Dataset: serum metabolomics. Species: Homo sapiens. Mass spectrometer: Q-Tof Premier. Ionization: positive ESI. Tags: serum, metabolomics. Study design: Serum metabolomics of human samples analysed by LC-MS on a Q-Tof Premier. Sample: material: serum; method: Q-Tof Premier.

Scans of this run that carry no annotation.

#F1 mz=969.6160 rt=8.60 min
104.108 -- 3
266.286 -- 1
281.051 -- 2
471.284 -- 9
472.286 -- 2
473.265 -- 19
474.268 -- 3
499.279 -- 1
506.348 -- 2
508.377 -- 5
530.356 -- 33
531.358 -- 9
532.337 -- 100
532.788 -- 2
532.835 -- 2
532.997 -- 1
533.340 -- 17
533.425 -- 2
534.550 -- 2
558.357 -- 3
559.363 -- 2
969.609 -- 26

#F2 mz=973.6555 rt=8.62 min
104.108 -- 2
184.074 -- 5
492.343 -- 4
508.375 -- 8
509.285 -- 1
509.376 -- 12
510.356 -- 100
510.875 -- 2
511.097 -- 1
512.876 -- 1
536.373 -- 21
536.713 -- 1
537.368 -- 6
537.400 -- 1

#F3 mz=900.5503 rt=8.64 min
184.073 -- 5
292.300 -- 8
310.311 -- 8
390.279 -- 2
446.305 -- 11
464.314 -- 100
465.320 -- 2
546.352 -- 2
547.357 -- 2
717.471 -- 26
841.460 -- 17
864.542 -- 1
882.515 -- 2
882.552 -- 2

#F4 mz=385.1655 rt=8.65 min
122.974 -- 100
135.981 -- 40
136.989 -- 39
139.005 -- 25
148.989 -- 52
150.976 -- 28
151.006 -- 32
152.992 -- 33
156.980 -- 32
163.004 -- 35
165.021 -- 29
168.979 -- 40
170.995 -- 100
176.998 -- 33
182.995 -- 26
194.993 -- 24
197.012 -- 39
199.008 -- 26
204.980 -- 31
211.025 -- 38
237.040 -- 25
385.166 -- 48

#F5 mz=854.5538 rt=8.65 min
125.000 -- 1
184.074 -- 88
464.314 -- 3
630.405 -- 1
632.387 -- 6
660.434 -- 7
670.444 -- 3
671.421 -- 2
671.477 -- 4
672.412 -- 5
728.454 -- 1
738.478 -- 3
778.505 -- 8
795.432 -- 2
795.477 -- 2
800.518 -- 19
802.551 -- 2
818.530 -- 76
819.548 -- 1
836.543 -- 81
837.540 -- 2
854.549 -- 100

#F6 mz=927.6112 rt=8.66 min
292.301 -- 7
310.310 -- 7
390.277 -- 1
446.302 -- 12
464.314 -- 100
465.318 -- 2
927.616 -- 21

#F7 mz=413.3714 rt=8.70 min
56.053 -- 1
57.073 -- 1
84.083 -- 61
84.115 -- 2
84.910 -- 1
85.051 -- 1
88.115 -- 2
129.104 -- 4
130.087 -- 10
147.115 -- 8
175.144 -- 1
301.136 -- 2
350.346 -- 20
350.397 -- 1
350.765 -- 1
351.670 -- 1
352.082 -- 2
352.751 -- 1
367.195 -- 6
367.346 -- 1
367.368 -- 1
413.371 -- 100

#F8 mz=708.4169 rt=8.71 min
104.105 -- 1
184.075 -- 15
240.102 -- 3
241.110 -- 1
281.053 -- 2
313.271 -- 1
341.311 -- 3
355.061 -- 1
487.282 -- 2
507.292 -- 2
524.360 -- 3
525.358 -- 53
525.856 -- 3
543.358 -- 2
543.853 -- 8
544.350 -- 11
546.343 -- 3
546.369 -- 3
649.348 -- 54
651.878 -- 2
690.432 -- 1
708.426 -- 100

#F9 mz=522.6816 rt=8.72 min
104.111 -- 8
184.074 -- 100
339.297 -- 3
504.333 -- 13
505.353 -- 17

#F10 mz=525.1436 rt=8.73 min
60.084 -- 1
86.097 -- 5
87.101 -- 2
125.000 -- 11
166.063 -- 1
184.073 -- 100
184.966 -- 1
185.076 -- 52
185.901 -- 1
342.307 -- 1
507.366 -- 9

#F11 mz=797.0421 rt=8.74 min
86.098 -- 1
125.001 -- 1
146.982 -- 6
184.074 -- 59
185.077 -- 2
341.303 -- 11
487.280 -- 41
488.282 -- 5
506.360 -- 4
524.373 -- 69
525.377 -- 10
546.354 -- 100
546.780 -- 1
547.355 -- 15
797.042 -- 3

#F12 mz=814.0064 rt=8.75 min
104.108 -- 6
184.073 -- 85
185.077 -- 4
282.004 -- 4
296.023 -- 3
341.308 -- 6
363.985 -- 6
506.366 -- 10
524.272 -- 10
524.369 -- 85
525.378 -- 15
527.349 -- 3
546.353 -- 3
579.282 -- 3
579.312 -- 3
580.297 -- 30
682.396 -- 4
683.390 -- 13
683.409 -- 6
684.412 -- 4
763.359 -- 4
814.015 -- 100
